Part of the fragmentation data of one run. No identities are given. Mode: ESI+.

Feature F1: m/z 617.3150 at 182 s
m/z 143.120 / 13, 159.078 / 12, 171.114 / 15, 187.073 / 43, 197.127 / 16, 201.072 / 12, 201.126 / 92, 202.129 / 17, 203.143 / 31, 215.138 / 19, 229.120 / 100, 230.125 / 30, 286.140 / 41, 287.137 / 12, 300.153 / 31, 387.200 / 13, 413.973 / 13, 415.186 / 25, 455.976 / 14, 477.992 / 16, 540.006 / 69, 558.001 / 18.

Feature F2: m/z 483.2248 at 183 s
m/z 110.073 / 21, 116.072 / 24, 120.084 / 30, 129.107 / 7, 130.050 / 7, 136.077 / 100, 137.081 / 11, 156.083 / 8, 166.061 / 10, 172.054 / 7, 177.103 / 42, 178.109 / 11, 199.188 / 8, 201.127 / 19, 205.097 / 14, 209.135 / 11, 225.095 / 8, 251.149 / 7, 279.134 / 9, 330.137 / 7, 337.177 / 7, 481.265 / 17.

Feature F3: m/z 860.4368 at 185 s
m/z 186.088 / 22, 201.125 / 23, 229.122 / 29, 271.181 / 19, 299.177 / 48, 343.153 / 18, 344.140 / 100, 401.175 / 15, 414.192 / 24, 415.196 / 15, 429.238 / 19, 458.183 / 22, 529.199 / 21, 529.232 / 36, 614.313 / 27, 624.292 / 15, 642.309 / 46, 643.306 / 34, 649.254 / 16, 728.399 / 16, 755.397 / 21, 860.438 / 31.

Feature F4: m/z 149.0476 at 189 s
m/z 110.070 / 53, 115.003 / 100, 118.061 / 66, 133.008 / 90, 134.017 / 80.

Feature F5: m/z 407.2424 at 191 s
m/z 116.075 / 24, 120.085 / 27, 130.090 / 29, 136.076 / 55, 143.120 / 29, 147.115 / 32, 155.084 / 26, 169.072 / 18, 171.119 / 22, 173.094 / 18, 173.132 / 18, 185.105 / 18, 186.090 / 29, 201.128 / 18, 204.135 / 64, 208.102 / 17, 213.126 / 19, 249.161 / 32, 301.143 / 21, 301.182 / 100, 302.179 / 17, 402.234 / 25.

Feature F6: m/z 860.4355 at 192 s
m/z 186.087 / 23, 201.120 / 34, 229.120 / 31, 244.096 / 17, 271.173 / 33, 299.169 / 61, 343.158 / 17, 344.145 / 100, 345.141 / 17, 370.165 / 16, 396.178 / 19, 401.152 / 22, 404.222 / 17, 412.208 / 19, 414.193 / 35, 429.230 / 25, 529.225 / 46, 530.229 / 17, 614.305 / 17, 624.312 / 23, 642.316 / 53, 755.395 / 25.

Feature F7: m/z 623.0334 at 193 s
m/z 125.996 / 4, 289.943 / 7, 290.933 / 5, 291.942 / 5, 309.955 / 4, 329.960 / 5, 331.957 / 9, 351.955 / 9, 373.970 / 4, 391.982 / 4, 393.971 / 20, 413.974 / 12, 415.972 / 13, 455.985 / 17, 457.980 / 7, 475.994 / 22, 477.991 / 35, 478.989 / 6, 540.005 / 100, 541.013 / 14, 558.014 / 35, 623.031 / 94.

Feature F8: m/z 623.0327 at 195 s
m/z 125.994 / 4, 269.939 / 4, 287.947 / 4, 289.946 / 6, 329.957 / 4, 331.956 / 14, 333.947 / 4, 351.964 / 10, 353.954 / 5, 393.971 / 20, 395.966 / 5, 413.976 / 16, 415.973 / 14, 455.986 / 17, 457.987 / 7, 475.992 / 21, 477.990 / 38, 478.982 / 5, 540.005 / 100, 541.009 / 14, 558.018 / 30, 623.031 / 89.

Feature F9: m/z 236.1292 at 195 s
m/z 100.080 / 100, 101.067 / 10, 101.086 / 5, 101.123 / 4, 110.075 / 23, 120.067 / 4, 120.084 / 8, 129.104 / 8, 130.070 / 5, 130.087 / 11, 134.097 / 4, 147.119 / 7, 150.068 / 6, 155.074 / 5, 156.105 / 6, 160.082 / 4, 165.083 / 5, 185.092 / 5, 195.143 / 5, 197.139 / 5, 206.101 / 4, 216.081 / 5.

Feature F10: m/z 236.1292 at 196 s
m/z 100.079 / 100, 101.063 / 6, 101.082 / 8, 110.075 / 23, 125.101 / 6, 129.102 / 6, 130.093 / 7, 144.088 / 5, 147.120 / 7, 154.095 / 5, 165.078 / 4, 166.064 / 9, 166.964 / 5, 169.104 / 4, 173.114 / 4, 175.129 / 5, 181.066 / 5, 185.151 / 4, 191.122 / 5, 195.093 / 4, 195.150 / 5, 224.174 / 4.

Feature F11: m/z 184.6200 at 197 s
m/z 95.054 / 6, 98.067 / 5, 100.029 / 6, 107.095 / 5, 110.035 / 7, 110.074 / 52, 111.078 / 7, 113.078 / 8, 113.104 / 6, 115.056 / 9, 116.065 / 6, 117.081 / 6, 129.100 / 9, 140.111 / 6, 144.063 / 5, 155.036 / 8, 164.117 / 8, 168.072 / 9, 178.134 / 8, 179.150 / 6, 182.092 / 5, 183.092 / 100.

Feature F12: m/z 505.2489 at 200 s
m/z 102.058 / 21, 110.075 / 31, 120.083 / 18, 136.075 / 16, 145.062 / 15, 156.079 / 100, 185.171 / 17, 199.077 / 27, 199.108 / 28, 201.097 / 17, 227.101 / 53, 229.115 / 17, 251.137 / 22, 256.094 / 67, 258.104 / 23, 269.161 / 56, 274.104 / 21, 340.184 / 28, 384.145 / 16, 422.253 / 15, 495.251 / 75, 496.256 / 17.

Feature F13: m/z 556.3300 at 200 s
m/z 110.071 / 17, 116.072 / 24, 120.080 / 13, 129.091 / 9, 129.105 / 13, 144.069 / 19, 147.082 / 8, 156.081 / 16, 167.117 / 10, 187.109 / 25, 201.124 / 35, 211.144 / 8, 213.084 / 13, 213.124 / 18, 215.093 / 15, 217.103 / 9, 227.109 / 8, 229.120 / 100, 328.129 / 8, 328.186 / 25, 329.194 / 10, 475.190 / 8.

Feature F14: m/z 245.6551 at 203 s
m/z 103.060 / 9, 110.076 / 10, 116.073 / 35, 120.083 / 100, 121.089 / 11, 129.106 / 46, 130.105 / 17, 156.081 / 12, 172.091 / 13, 173.084 / 13, 175.124 / 13, 183.152 / 23, 198.180 / 13, 200.088 / 7, 200.171 / 9, 210.160 / 8, 212.165 / 7, 216.072 / 16, 217.080 / 24, 223.114 / 8, 243.096 / 9, 244.088 / 22.

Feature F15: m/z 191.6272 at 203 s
m/z 110.075 / 100, 111.058 / 7, 111.079 / 20, 130.087 / 5, 133.065 / 6, 135.043 / 10, 169.043 / 7, 170.082 / 7, 172.954 / 6, 178.131 / 13, 188.094 / 5.

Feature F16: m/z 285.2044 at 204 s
m/z 110.076 / 6, 116.074 / 8, 120.083 / 4, 129.105 / 100, 130.087 / 5, 130.110 / 5, 147.116 / 6, 156.079 / 4, 185.166 / 28, 186.162 / 5, 197.170 / 3, 209.127 / 7, 213.167 / 4, 225.120 / 4, 225.159 / 5, 226.160 / 4, 237.146 / 3, 242.187 / 15, 244.164 / 18, 245.174 / 4, 252.165 / 4, 283.139 / 4.

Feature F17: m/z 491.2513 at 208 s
m/z 110.076 / 8, 116.074 / 21, 120.084 / 100, 121.086 / 17, 129.102 / 7, 143.120 / 5, 173.139 / 6, 174.059 / 7, 180.102 / 6, 185.129 / 6, 201.125 / 19, 213.133 / 6, 214.131 / 7, 215.142 / 5, 229.119 / 26, 235.109 / 27, 236.112 / 6, 242.113 / 5, 259.109 / 28, 260.110 / 5, 263.140 / 9, 277.120 / 9.

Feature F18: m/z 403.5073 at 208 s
m/z 102.055 / 13, 110.076 / 40, 116.073 / 71, 120.083 / 39, 128.052 / 18, 129.105 / 24, 143.121 / 29, 156.047 / 100, 156.078 / 86, 157.050 / 19, 157.081 / 15, 171.107 / 16, 173.131 / 53, 188.076 / 11, 201.126 / 25, 212.109 / 11, 225.099 / 18, 243.109 / 49, 245.168 / 25, 295.108 / 12, 344.101 / 11, 378.088 / 14.

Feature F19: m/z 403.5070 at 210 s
m/z 110.075 / 33, 116.075 / 75, 120.083 / 68, 128.059 / 14, 143.121 / 41, 146.099 / 21, 147.113 / 21, 156.048 / 81, 156.080 / 100, 157.052 / 14, 171.116 / 23, 173.131 / 58, 174.135 / 18, 188.075 / 13, 189.129 / 13, 201.091 / 14, 201.130 / 15, 225.098 / 23, 231.113 / 17, 243.110 / 35, 245.164 / 17, 295.105 / 13.

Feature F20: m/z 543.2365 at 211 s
m/z 116.073 / 100, 120.082 / 59, 143.084 / 19, 143.119 / 42, 161.093 / 55, 171.073 / 13, 171.111 / 35, 173.133 / 13, 189.087 / 66, 201.126 / 19, 235.118 / 19, 240.135 / 15, 245.159 / 14, 263.142 / 18, 264.132 / 13, 284.158 / 31, 352.064 / 25, 423.178 / 17, 465.149 / 16, 499.125 / 18, 522.163 / 16, 540.303 / 13.

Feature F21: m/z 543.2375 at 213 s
m/z 116.073 / 100, 120.085 / 69, 130.054 / 17, 136.075 / 15, 143.119 / 64, 161.094 / 79, 171.080 / 25, 171.116 / 35, 173.130 / 32, 189.089 / 42, 199.065 / 14, 201.122 / 26, 233.104 / 20, 242.128 / 16, 242.153 / 17, 263.144 / 29, 284.160 / 24, 285.126 / 27, 302.158 / 20, 352.065 / 24, 499.133 / 23, 540.289 / 30.

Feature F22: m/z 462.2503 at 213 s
m/z 110.073 / 60, 114.068 / 15, 116.071 / 37, 120.084 / 45, 121.085 / 12, 129.105 / 12, 132.106 / 24, 156.078 / 24, 164.116 / 13, 169.098 / 15, 186.123 / 13, 187.109 / 13, 207.115 / 12, 209.137 / 100, 210.133 / 11, 226.114 / 16, 231.180 / 11, 237.136 / 84, 286.130 / 12, 289.133 / 16, 409.181 / 85, 410.194 / 18.

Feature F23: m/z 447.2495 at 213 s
m/z 110.077 / 13, 116.071 / 12, 120.074 / 12, 129.103 / 22, 130.092 / 12, 136.046 / 14, 136.078 / 100, 137.080 / 15, 147.118 / 20, 156.079 / 13, 157.065 / 13, 169.138 / 11, 186.104 / 13, 199.182 / 12, 200.174 / 11, 245.073 / 27, 249.159 / 28, 260.199 / 15, 293.117 / 22, 358.159 / 12, 408.143 / 39, 409.143 / 19.

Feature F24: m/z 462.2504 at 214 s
m/z 110.073 / 18, 110.097 / 14, 116.074 / 33, 120.081 / 70, 132.098 / 17, 164.125 / 19, 166.059 / 18, 169.100 / 17, 173.129 / 24, 201.125 / 21, 207.111 / 17, 209.104 / 20, 209.143 / 100, 213.129 / 14, 226.115 / 15, 237.136 / 80, 243.129 / 14, 276.140 / 16, 391.177 / 15, 409.181 / 67, 410.178 / 14, 459.224 / 14.

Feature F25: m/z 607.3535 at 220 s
m/z 126.026 / 11, 211.150 / 10, 213.161 / 25, 236.052 / 11, 249.170 / 12, 251.179 / 71, 252.181 / 28, 265.196 / 11, 267.176 / 13, 269.192 / 13, 319.239 / 11, 375.271 / 19, 393.279 / 18, 500.239 / 14, 500.285 / 67, 501.292 / 19, 518.293 / 100, 519.298 / 46, 520.300 / 12, 536.302 / 34, 537.305 / 14, 554.319 / 15.

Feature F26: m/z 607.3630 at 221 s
m/z 126.024 / 25, 211.148 / 9, 213.160 / 13, 239.177 / 9, 248.099 / 9, 251.180 / 81, 252.182 / 14, 264.082 / 8, 269.189 / 11, 319.237 / 14, 347.267 / 10, 375.264 / 22, 376.267 / 10, 393.274 / 17, 500.281 / 50, 501.287 / 17, 518.292 / 100, 519.295 / 34, 520.298 / 12, 534.293 / 10, 536.305 / 37, 537.310 / 16.

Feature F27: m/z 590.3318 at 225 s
m/z 126.027 / 61, 211.150 / 30, 248.099 / 26, 251.180 / 100, 253.199 / 28, 267.175 / 47, 269.192 / 25, 335.237 / 37, 353.248 / 33, 363.269 / 38, 371.260 / 46, 375.256 / 25, 389.268 / 75, 390.271 / 27, 391.268 / 38, 409.259 / 26, 500.286 / 37, 516.275 / 33, 517.290 / 25, 518.290 / 48, 552.298 / 32, 570.303 / 40.

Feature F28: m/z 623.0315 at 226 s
m/z 245.939 / 4, 274.933 / 5, 289.947 / 7, 290.930 / 4, 331.952 / 12, 333.949 / 5, 351.962 / 8, 353.954 / 4, 373.965 / 5, 393.971 / 27, 395.967 / 5, 413.977 / 11, 415.975 / 17, 455.986 / 19, 457.986 / 7, 475.994 / 28, 477.990 / 40, 478.986 / 5, 540.005 / 100, 541.008 / 12, 558.018 / 32, 623.033 / 82.

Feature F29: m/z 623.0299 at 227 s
m/z 269.939 / 6, 287.946 / 5, 289.946 / 8, 290.928 / 5, 331.954 / 14, 333.951 / 5, 351.959 / 11, 352.945 / 5, 353.956 / 6, 393.968 / 29, 395.972 / 5, 413.977 / 18, 415.975 / 15, 455.986 / 19, 457.987 / 7, 475.994 / 26, 477.990 / 50, 478.988 / 6, 540.005 / 100, 541.009 / 11, 558.017 / 39, 623.034 / 95.

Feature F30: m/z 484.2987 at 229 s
m/z 107.094 / 4, 110.074 / 24, 112.090 / 6, 120.081 / 4, 156.078 / 45, 157.107 / 5, 165.106 / 4, 171.123 / 8, 199.145 / 4, 211.136 / 5, 275.171 / 4, 297.220 / 5, 310.093 / 4, 315.089 / 4, 339.236 / 5, 420.277 / 6, 438.270 / 17, 438.293 / 16, 441.292 / 4, 466.297 / 10, 482.283 / 4, 484.299 / 100.

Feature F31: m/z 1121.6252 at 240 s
m/z 251.182 / 8, 264.090 / 17, 478.257 / 13, 478.291 / 10, 500.271 / 13, 500.287 / 15, 518.289 / 46, 519.292 / 18, 520.302 / 14, 532.299 / 8, 536.298 / 100, 537.305 / 29, 538.310 / 16, 554.318 / 67, 555.308 / 21, 556.313 / 9, 572.325 / 89, 573.317 / 29, 574.323 / 11, 588.332 / 9, 590.335 / 49, 591.347 / 9.

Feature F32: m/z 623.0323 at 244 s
m/z 269.936 / 5, 287.947 / 5, 289.942 / 6, 290.927 / 6, 291.937 / 4, 331.953 / 12, 351.962 / 10, 353.957 / 5, 393.970 / 21, 395.967 / 5, 413.976 / 14, 415.971 / 14, 416.958 / 4, 455.987 / 18, 457.982 / 7, 475.992 / 22, 477.989 / 38, 478.983 / 6, 540.006 / 100, 541.010 / 13, 558.016 / 34, 623.032 / 95.

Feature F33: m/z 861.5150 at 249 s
m/z 236.059 / 3, 253.197 / 5, 264.091 / 3, 321.256 / 2, 377.284 / 3, 502.297 / 38, 503.301 / 12, 504.299 / 4, 520.308 / 100, 521.312 / 33, 522.309 / 9, 523.312 / 2, 538.319 / 38, 539.323 / 14, 540.323 / 4, 556.329 / 55, 557.332 / 19, 558.332 / 6, 574.340 / 28, 575.342 / 10, 576.340 / 3.

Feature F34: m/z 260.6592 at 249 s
m/z 107.089 / 11, 108.014 / 15, 121.101 / 8, 126.024 / 100, 128.021 / 9, 133.104 / 13, 143.088 / 16, 145.102 / 18, 147.122 / 14, 157.103 / 13, 159.118 / 11, 161.135 / 10, 171.121 / 16, 183.118 / 9, 185.134 / 14, 187.149 / 12, 199.149 / 32, 213.166 / 17, 227.175 / 13, 239.182 / 12, 253.195 / 16, 254.197 / 16.

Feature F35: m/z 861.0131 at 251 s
m/z 236.058 / 3, 253.195 / 4, 264.090 / 3, 321.255 / 2, 377.284 / 3, 502.297 / 41, 503.302 / 14, 504.299 / 5, 520.308 / 100, 521.312 / 35, 522.311 / 10, 538.320 / 42, 539.321 / 14, 540.322 / 4, 556.329 / 57, 557.332 / 19, 558.334 / 6, 574.339 / 31, 575.341 / 11, 576.340 / 3.

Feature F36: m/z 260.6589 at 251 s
m/z 105.075 / 13, 108.015 / 25, 109.102 / 8, 121.106 / 8, 126.025 / 100, 143.086 / 8, 145.103 / 20, 147.116 / 23, 157.103 / 13, 159.117 / 17, 171.121 / 9, 173.134 / 15, 185.134 / 12, 197.130 / 9, 199.150 / 25, 200.151 / 9, 201.160 / 10, 213.163 / 20, 227.180 / 26, 239.183 / 12, 253.198 / 15, 254.197 / 19.

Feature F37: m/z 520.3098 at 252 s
m/z 107.087 / 23, 126.026 / 86, 147.120 / 19, 159.118 / 39, 185.133 / 25, 199.144 / 27, 201.167 / 22, 213.165 / 23, 215.182 / 21, 227.185 / 23, 236.061 / 31, 239.184 / 18, 241.201 / 19, 253.198 / 100, 254.201 / 29, 281.224 / 26, 295.248 / 19, 321.259 / 47, 349.288 / 24, 377.284 / 45, 502.290 / 31, 520.312 / 26.

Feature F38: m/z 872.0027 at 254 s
m/z 253.196 / 4, 502.298 / 30, 503.301 / 8, 520.308 / 69, 521.311 / 21, 522.312 / 8, 538.319 / 25, 539.319 / 7, 540.316 / 4, 542.292 / 4, 556.329 / 29, 557.335 / 12, 560.305 / 9, 561.306 / 3, 574.342 / 14, 575.337 / 4, 578.313 / 19, 579.322 / 5, 596.322 / 100, 597.324 / 34, 598.326 / 11, 599.316 / 3.

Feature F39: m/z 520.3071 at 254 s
m/z 126.024 / 49, 145.099 / 15, 147.117 / 16, 159.121 / 28, 185.138 / 17, 199.146 / 19, 211.153 / 27, 213.168 / 18, 215.184 / 18, 225.159 / 27, 227.179 / 23, 236.057 / 41, 241.197 / 17, 253.193 / 100, 254.201 / 25, 255.209 / 17, 281.220 / 26, 321.254 / 25, 322.265 / 17, 377.264 / 17, 502.292 / 26, 520.308 / 30.

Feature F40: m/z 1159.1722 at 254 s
m/z 502.294 / 9, 503.301 / 3, 520.307 / 41, 521.309 / 11, 538.320 / 33, 539.321 / 8, 556.329 / 79, 557.332 / 20, 558.332 / 6, 572.332 / 3, 574.340 / 100, 575.342 / 18, 576.338 / 5, 578.306 / 6, 590.323 / 3, 591.368 / 11, 596.323 / 53, 597.326 / 17, 598.326 / 6, 1147.676 / 14, 1148.692 / 7, 1149.667 / 3.

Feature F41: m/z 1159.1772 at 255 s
m/z 502.294 / 11, 503.300 / 4, 520.308 / 43, 521.310 / 12, 538.319 / 33, 539.328 / 8, 540.317 / 3, 556.328 / 84, 557.331 / 21, 558.333 / 6, 574.340 / 100, 575.341 / 23, 576.341 / 7, 578.321 / 4, 590.339 / 3, 591.367 / 12, 596.322 / 56, 597.325 / 21, 598.321 / 7, 1147.684 / 14, 1148.682 / 8, 1149.686 / 3.

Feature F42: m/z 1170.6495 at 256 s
m/z 502.293 / 11, 520.308 / 31, 521.314 / 18, 522.302 / 8, 538.318 / 25, 539.320 / 10, 540.318 / 6, 556.329 / 49, 557.332 / 28, 558.330 / 20, 574.341 / 65, 575.343 / 43, 576.340 / 23, 577.346 / 7, 578.317 / 10, 591.365 / 6, 592.375 / 7, 596.323 / 100, 597.326 / 34, 598.329 / 11, 1148.681 / 6, 1149.693 / 6.

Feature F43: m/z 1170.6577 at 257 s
m/z 502.296 / 17, 503.303 / 11, 504.308 / 4, 520.309 / 56, 521.312 / 29, 522.312 / 14, 538.318 / 27, 539.320 / 15, 540.324 / 9, 556.329 / 40, 557.335 / 29, 558.327 / 12, 559.338 / 5, 560.302 / 9, 574.341 / 32, 575.344 / 24, 576.347 / 15, 578.313 / 20, 579.318 / 8, 596.323 / 100, 597.326 / 31, 598.323 / 9.

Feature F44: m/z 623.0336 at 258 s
m/z 269.939 / 5, 287.951 / 5, 289.944 / 8, 290.928 / 5, 291.940 / 5, 329.956 / 5, 331.954 / 11, 333.949 / 5, 351.961 / 8, 353.955 / 5, 393.970 / 23, 413.978 / 15, 415.972 / 15, 455.986 / 19, 457.985 / 8, 475.995 / 24, 477.989 / 37, 478.982 / 5, 540.006 / 100, 541.009 / 12, 558.017 / 34, 623.032 / 89.

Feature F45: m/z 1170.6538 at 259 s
m/z 502.297 / 15, 503.301 / 12, 504.300 / 4, 520.309 / 50, 521.312 / 26, 522.315 / 12, 523.310 / 4, 538.320 / 24, 539.320 / 13, 540.315 / 6, 556.331 / 39, 557.333 / 20, 558.329 / 12, 560.304 / 8, 574.340 / 31, 575.344 / 20, 576.347 / 11, 578.315 / 23, 579.316 / 8, 596.323 / 100, 597.328 / 33, 598.327 / 12.

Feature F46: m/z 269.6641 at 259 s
m/z 105.075 / 9, 108.017 / 10, 126.024 / 100, 145.104 / 19, 147.122 / 14, 157.105 / 10, 159.121 / 24, 161.135 / 11, 171.119 / 21, 173.135 / 11, 185.133 / 24, 199.149 / 26, 200.149 / 8, 201.163 / 12, 211.149 / 18, 213.161 / 18, 225.167 / 13, 227.182 / 29, 239.180 / 16, 253.194 / 17, 254.202 / 22, 267.205 / 8.

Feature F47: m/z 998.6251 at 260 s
m/z 126.025 / 3, 236.060 / 4, 253.196 / 6, 264.090 / 3, 321.258 / 2, 377.285 / 4, 502.297 / 43, 503.301 / 14, 504.300 / 4, 520.308 / 100, 521.310 / 32, 522.312 / 8, 538.318 / 33, 539.324 / 10, 540.321 / 2, 556.329 / 30, 557.331 / 9, 558.329 / 2, 574.341 / 13, 575.347 / 4.

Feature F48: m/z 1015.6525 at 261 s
m/z 253.194 / 4, 264.084 / 7, 502.297 / 32, 503.299 / 15, 520.204 / 6, 520.310 / 100, 521.313 / 27, 522.307 / 9, 538.319 / 46, 539.323 / 17, 542.288 / 4, 556.331 / 65, 557.269 / 5, 557.332 / 28, 558.322 / 6, 574.340 / 77, 575.347 / 24, 576.332 / 7, 578.273 / 5, 578.320 / 6, 591.371 / 15, 596.314 / 7.

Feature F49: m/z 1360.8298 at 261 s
m/z 502.297 / 6, 520.220 / 3, 520.308 / 24, 521.309 / 8, 522.289 / 7, 538.318 / 24, 539.318 / 9, 540.320 / 3, 556.330 / 65, 557.334 / 30, 558.281 / 3, 558.331 / 10, 559.320 / 3, 574.342 / 100, 575.339 / 22, 576.335 / 14, 596.327 / 7, 1147.511 / 3, 1147.682 / 26, 1148.695 / 18, 1149.648 / 6, 1149.716 / 4.

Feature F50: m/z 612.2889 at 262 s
m/z 128.067 / 1, 148.007 / 1, 151.076 / 1, 171.126 / 1, 180.177 / 1, 206.161 / 1, 209.132 / 1, 226.174 / 1, 235.119 / 1, 256.018 / 7, 277.215 / 1, 463.233 / 1, 556.257 / 3, 557.191 / 1, 558.245 / 1, 558.279 / 3, 576.249 / 1, 594.288 / 8, 595.249 / 1, 595.294 / 2, 596.289 / 1, 612.286 / 100.

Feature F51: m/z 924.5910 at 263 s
m/z 126.024 / 4, 236.061 / 8, 253.196 / 10, 321.259 / 5, 377.280 / 5, 502.294 / 48, 503.302 / 15, 504.305 / 4, 520.306 / 100, 521.314 / 34, 522.305 / 10, 538.318 / 29, 539.317 / 9, 556.328 / 25, 557.330 / 8, 560.295 / 5, 574.341 / 9, 578.315 / 7, 596.328 / 12, 597.321 / 3, 922.015 / 11, 923.014 / 4.

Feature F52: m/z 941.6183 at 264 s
m/z 236.060 / 6, 253.196 / 10, 377.279 / 5, 395.295 / 6, 502.296 / 49, 503.307 / 12, 520.308 / 100, 521.315 / 38, 522.314 / 10, 538.322 / 37, 539.315 / 11, 556.330 / 58, 557.342 / 19, 560.303 / 6, 574.339 / 32, 575.347 / 17, 576.345 / 6, 578.315 / 10, 596.319 / 18, 597.327 / 7, 612.292 / 25, 613.289 / 7.

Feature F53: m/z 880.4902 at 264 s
m/z 126.024 / 7, 253.193 / 13, 502.291 / 33, 503.284 / 9, 503.311 / 12, 520.242 / 9, 520.306 / 100, 521.312 / 38, 522.313 / 11, 538.313 / 26, 539.319 / 15, 556.327 / 37, 557.319 / 8, 560.306 / 8, 574.348 / 17, 575.336 / 7, 578.309 / 20, 579.322 / 7, 596.324 / 70, 597.331 / 19, 612.292 / 9, 618.293 / 8.

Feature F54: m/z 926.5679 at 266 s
m/z 463.288 / 8, 502.295 / 21, 503.301 / 12, 520.307 / 35, 521.312 / 26, 522.318 / 8, 538.318 / 9, 539.324 / 7, 542.291 / 47, 543.298 / 15, 556.334 / 8, 557.335 / 8, 558.337 / 6, 560.302 / 57, 561.305 / 17, 578.312 / 81, 579.318 / 27, 580.314 / 11, 596.226 / 10, 596.318 / 100, 597.322 / 42, 598.320 / 10.

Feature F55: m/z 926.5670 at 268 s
m/z 253.195 / 15, 502.299 / 26, 503.301 / 17, 520.306 / 48, 521.309 / 31, 522.313 / 11, 538.312 / 16, 539.328 / 10, 542.292 / 31, 543.290 / 9, 556.310 / 10, 560.297 / 55, 561.312 / 9, 574.337 / 10, 578.309 / 58, 579.322 / 19, 596.321 / 100, 597.327 / 31, 598.286 / 7, 598.332 / 10, 922.019 / 9, 923.015 / 9.

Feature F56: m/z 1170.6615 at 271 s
m/z 502.299 / 3, 520.307 / 12, 521.312 / 8, 522.309 / 3, 538.316 / 9, 539.313 / 4, 556.253 / 3, 556.329 / 25, 557.328 / 10, 558.329 / 5, 574.340 / 59, 575.343 / 33, 576.278 / 5, 576.341 / 15, 577.344 / 6, 578.320 / 8, 579.319 / 4, 596.322 / 100, 597.325 / 40, 598.320 / 12, 599.318 / 3, 1170.677 / 5.

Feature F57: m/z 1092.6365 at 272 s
m/z 253.198 / 6, 264.088 / 2, 502.298 / 30, 503.302 / 9, 504.297 / 3, 518.296 / 3, 520.307 / 100, 521.312 / 31, 522.311 / 10, 523.310 / 3, 536.298 / 3, 538.318 / 45, 539.321 / 14, 540.323 / 5, 556.330 / 56, 557.332 / 22, 558.322 / 6, 574.200 / 3, 574.342 / 56, 575.342 / 22, 576.341 / 4, 596.320 / 4.

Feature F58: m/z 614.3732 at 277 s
m/z 109.108 / 10, 120.014 / 10, 130.055 / 31, 138.026 / 18, 147.121 / 9, 162.026 / 90, 180.032 / 15, 201.172 / 9, 227.175 / 10, 251.180 / 14, 253.195 / 32, 255.209 / 13, 281.225 / 13, 381.315 / 48, 382.316 / 17, 413.275 / 12, 431.293 / 15, 463.288 / 13, 571.262 / 12, 572.269 / 10, 612.193 / 14, 612.287 / 100.

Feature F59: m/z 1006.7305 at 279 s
m/z 214.108 / 7, 253.196 / 7, 377.286 / 5, 394.310 / 6, 412.315 / 10, 430.333 / 11, 452.316 / 56, 453.317 / 13, 466.354 / 8, 470.327 / 70, 471.329 / 26, 472.332 / 6, 488.337 / 81, 489.342 / 31, 490.345 / 5, 506.347 / 75, 507.352 / 25, 508.359 / 4, 524.358 / 100, 525.359 / 28, 526.367 / 5, 546.333 / 4.

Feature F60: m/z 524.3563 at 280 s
m/z 145.106 / 22, 147.120 / 19, 148.008 / 19, 159.120 / 19, 161.133 / 20, 171.121 / 19, 186.075 / 31, 199.152 / 27, 201.168 / 31, 213.163 / 32, 215.181 / 43, 225.165 / 23, 227.175 / 34, 253.196 / 100, 254.200 / 32, 255.205 / 23, 281.225 / 26, 321.259 / 43, 349.297 / 29, 377.271 / 19, 452.314 / 64, 470.320 / 36.

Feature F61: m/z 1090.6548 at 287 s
m/z 236.058 / 2, 504.312 / 18, 505.315 / 5, 506.320 / 2, 522.323 / 100, 523.326 / 31, 524.325 / 9, 540.333 / 29, 541.338 / 10, 542.342 / 3, 558.344 / 48, 559.349 / 15, 560.347 / 5.

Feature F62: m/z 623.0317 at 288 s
m/z 287.947 / 5, 289.943 / 8, 290.929 / 4, 291.938 / 4, 331.953 / 11, 333.946 / 4, 351.960 / 10, 353.953 / 4, 373.969 / 5, 393.968 / 19, 395.965 / 4, 413.975 / 15, 415.971 / 14, 455.984 / 20, 457.982 / 7, 475.994 / 22, 477.988 / 41, 478.990 / 5, 540.006 / 99, 541.007 / 11, 558.016 / 34, 623.033 / 100.

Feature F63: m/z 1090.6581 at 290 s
m/z 236.060 / 2, 504.314 / 20, 505.315 / 6, 522.323 / 100, 523.327 / 31, 524.326 / 10, 540.334 / 30, 541.337 / 9, 542.337 / 3, 558.344 / 49, 559.346 / 17, 560.347 / 4.

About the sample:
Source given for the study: animalia
Instrument: maXis
Preparation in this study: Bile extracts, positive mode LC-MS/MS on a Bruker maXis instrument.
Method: positive mode LC-MS/MS, maXis
Material: bile
Dataset: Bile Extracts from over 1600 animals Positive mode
